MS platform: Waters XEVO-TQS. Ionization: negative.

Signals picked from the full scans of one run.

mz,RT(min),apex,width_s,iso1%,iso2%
194.481,14.99,1.3e6,37,-,-
232.828,14.99,1.2e6,32,-,-
154.598,14.99,1.1e6,53,-,-
194.609,14.99,1.1e6,63,-,-
194.417,14.99,6.7e5,29,-,-
172.779,15.04,3.8e6,29,-,-
172.843,15.04,3.8e6,16,-,-
172.971,15.04,3.6e6,24,-,-
154.854,15.04,2.9e6,13,-,-
173.100,15.04,2.8e6,26,-,-
194.930,15.04,2.5e6,13,-,-
172.587,15.04,2.2e6,21,-,-
194.738,15.04,2.0e6,21,-,-
194.674,15.04,1.7e6,40,-,-
154.726,15.04,1.5e6,61,-,-
94.803,15.08,3.8e6,42,-,-
172.715,15.08,3.0e6,45,-,-
173.228,15.08,2.7e6,24,-,-
194.994,15.08,2.2e6,16,-,-
154.662,15.08,1.7e6,26,-,-
155.046,15.08,1.7e6,24,-,-
167.018,15.08,1.6e6,34,-,-
155.110,15.08,1.6e6,50,-,-
232.956,15.08,1.3e6,24,-,-
196.530,15.08,1.3e6,37,-,-
233.084,15.08,1.1e6,37,-,-
116.442,15.08,9.3e5,40,-,-
221.177,15.08,6.8e5,11,-,-
154.918,15.13,2.0e6,37,-,-
140.706,15.13,1.7e6,24,-,-
178.989,15.13,1.6e6,24,-,-
155.238,15.13,1.5e6,21,-,-
196.594,15.13,1.3e6,45,-,-
198.066,15.13,4.9e5,21,-,-
450.342,15.17,2.5e6,8,-,-
196.786,15.17,2.2e6,26,-,-
196.658,15.17,2.0e6,21,-,-
119.259,15.17,1.7e6,32,-,-
197.170,15.17,1.7e6,37,-,-
450.022,15.21,2.4e6,11,-,-
450.406,15.21,2.2e6,13,-,-
95.316,15.21,2.0e6,16,-,-
449.830,15.21,1.8e6,29,-,-
449.894,15.21,1.7e6,8,-,-
450.214,15.21,1.4e6,18,-,-
196.722,15.21,1.4e6,26,-,-
450.150,15.21,1.2e6,16,-,-
450.086,15.21,1.0e6,42,-,-
450.662,15.21,1.0e6,21,-,-
422.754,15.21,6.7e5,11,-,-
116.955,15.26,2.4e6,26,-,-
58.439,15.26,1.9e6,79,-,-
449.958,15.26,1.3e6,37,-,-
449.766,15.26,9.0e5,13,-,-
274.630,15.26,7.5e5,50,-,-
267.076,15.26,7.2e5,32,-,-
116.891,15.30,2.5e6,16,-,-
172.395,15.30,1.3e6,84,-,-
194.545,15.30,1.1e6,50,-,-
248.895,15.30,8.8e5,26,-,-
140.642,15.34,1.2e6,42,-,-
267.204,15.34,1.1e6,24,-,-
141.282,15.39,5.8e5,16,-,-
254.657,15.39,5.7e5,21,-,-
116.699,15.43,2.2e6,16,-,-
141.410,15.43,7.0e5,16,-,-
114.586,15.48,2.3e6,21,-,-
140.706,15.48,1.0e6,13,-,-
123.613,15.48,9.1e5,16,-,-
324.752,15.52,1.1e6,13,-,-
284.104,15.56,8.1e5,24,-,-
77.197,15.61,1.1e6,24,-,-
158.759,15.61,9.4e5,26,-,-
140.514,15.61,8.2e5,32,-,-
76.429,15.61,7.7e5,21,-,-
450.470,15.61,5.7e5,32,-,-
199.027,15.61,4.8e5,24,-,-
136.225,15.65,1.1e6,24,-,-
60.039,15.65,7.2e5,18,-,-
265.155,15.70,9.8e5,24,-,-
60.103,15.70,6.2e5,18,-,-
126.109,15.70,5.9e5,13,-,-
140.834,15.74,1.5e6,37,-,-
267.268,15.74,9.4e5,55,-,-
255.489,15.74,8.7e5,37,-,-
123.997,15.78,8.9e5,26,-,-
114.394,15.83,1.3e6,16,-,-
154.662,15.83,1.1e6,18,-,-
203.956,15.83,8.9e5,40,-,-
158.823,15.83,8.7e5,34,-,-
283.976,15.83,8.3e5,18,-,-
116.506,15.87,1.3e6,42,-,-
94.419,15.87,1.3e6,53,-,-
450.278,15.87,1.1e6,24,-,-
195.122,15.92,1.2e6,24,-,-
117.275,16.00,9.9e5,32,-,-
255.617,16.00,7.6e5,21,-,-
125.981,16.00,6.6e5,13,-,-
125.725,16.00,5.5e5,24,-,-
158.951,16.05,1.3e6,26,-,-
59.719,16.09,9.2e5,29,-,-
256.193,16.09,7.2e5,21,-,-
114.458,16.14,1.8e6,42,-,-
124.189,16.14,1.3e6,18,-,-
158.695,16.14,9.1e5,18,-,-
249.024,16.14,8.2e5,13,-,-
275.206,16.14,8.0e5,16,-,-
226.938,16.14,7.4e5,18,-,-
169.258,16.18,1.4e6,13,-,-
168.618,16.18,1.2e6,18,-,-
59.847,16.18,1.0e6,18,-,-
249.088,16.22,1.7e6,13,-,-
141.218,16.22,1.5e6,24,-,-
59.399,16.22,1.0e6,21,-,-
115.226,16.27,2.1e6,42,-,-
141.154,16.35,3.1e6,16,-,-
240.701,16.40,2.8e6,18,-,-
268.868,16.40,2.5e6,16,-,-
119.323,16.44,4.1e6,47,-,-
138.017,16.44,3.5e6,61,-,-
114.650,16.44,3.5e6,40,-,-
255.937,16.44,3.1e6,11,-,-
118.491,16.44,2.7e6,26,-,-
94.419,16.44,2.5e6,21,-,-
174.892,16.44,2.5e6,13,-,-
114.522,16.44,2.4e6,16,-,-
142.755,16.44,2.3e6,21,-,-
336.979,16.49,4.1e6,129,-,-
254.529,16.49,3.9e6,76,-,-
254.465,16.49,3.8e6,21,-,-
168.810,16.49,3.7e6,21,-,-
154.406,16.49,3.6e6,34,-,-
239.037,16.49,3.5e6,26,-,-
233.788,16.49,3.4e6,21,-,-
166.762,16.49,3.0e6,21,-,-
326.033,16.49,2.8e6,24,-,-
173.356,16.49,2.8e6,24,-,-
234.556,16.49,2.8e6,34,-,-
264.643,16.49,2.2e6,18,-,-
232.315,16.53,3.8e6,26,-,-
314.318,16.53,3.6e6,37,-,-
235.196,16.53,3.4e6,26,-,-
137.889,16.53,3.2e6,32,-,-
174.956,16.53,2.9e6,26,-,-
198.066,16.53,2.8e6,18,-,-
195.122,16.53,2.8e6,24,-,-
269.060,16.53,2.8e6,16,-,-
336.531,16.53,2.8e6,32,-,-
176.877,16.53,2.4e6,21,-,-
184.815,16.53,2.3e6,24,-,-
314.510,16.57,4.2e6,40,-,-
220.728,16.57,4.2e6,32,-,-
233.724,16.57,4.0e6,21,-,-
199.283,16.57,3.9e6,40,-,-
234.748,16.57,3.5e6,71,-,-
310.413,16.57,3.4e6,18,-,-
234.044,16.57,3.4e6,24,-,-
279.111,16.57,3.3e6,45,-,-
233.916,16.57,3.1e6,18,-,-
294.794,16.57,2.8e6,18,-,-
308.813,16.57,2.8e6,24,-,-
278.919,16.57,2.5e6,11,-,-
198.707,16.62,4.2e6,50,-,-
292.362,16.62,3.7e6,26,-,-
116.634,16.62,3.6e6,34,-,-
137.825,16.62,3.6e6,21,-,-
197.362,16.62,3.3e6,55,-,-
258.818,16.62,2.4e6,24,-,-
314.382,16.66,4.0e6,58,-,-
241.022,16.66,3.9e6,40,-,-
336.723,16.66,3.7e6,58,-,-
234.812,16.66,3.7e6,66,-,-
233.852,16.66,3.1e6,24,-,-
337.235,16.66,2.9e6,26,-,-
217.272,16.71,3.1e6,29,-,-
326.289,16.71,2.7e6,29,-,-
337.299,16.71,2.6e6,29,-,-
294.986,16.75,3.8e6,69,-,-
233.340,16.75,3.8e6,42,-,-
280.711,16.75,3.4e6,50,-,-
151.205,16.75,3.4e6,34,-,-
339.667,16.79,3.9e6,34,-,-
216.567,16.79,3.8e6,24,-,-
325.841,16.79,3.0e6,29,-,-
216.631,16.84,3.9e6,32,-,-
267.396,16.84,3.7e6,47,-,-
294.922,16.84,3.6e6,29,-,-
284.296,16.84,3.5e6,34,-,-
220.664,16.84,3.0e6,47,-,-
213.046,16.84,2.9e6,29,-,-
326.353,16.88,4.2e6,55,-,-
337.363,16.88,4.0e6,16,-,-
283.784,16.88,3.9e6,105,-,-
325.905,16.88,2.9e6,42,-,-
337.107,16.93,4.2e6,148,-,-
136.289,16.93,4.0e6,45,-,-
168.618,16.93,3.6e6,21,-,-
150.693,16.93,3.3e6,13,-,-
309.069,16.93,2.6e6,21,-,-
235.068,16.97,4.2e6,53,-,-
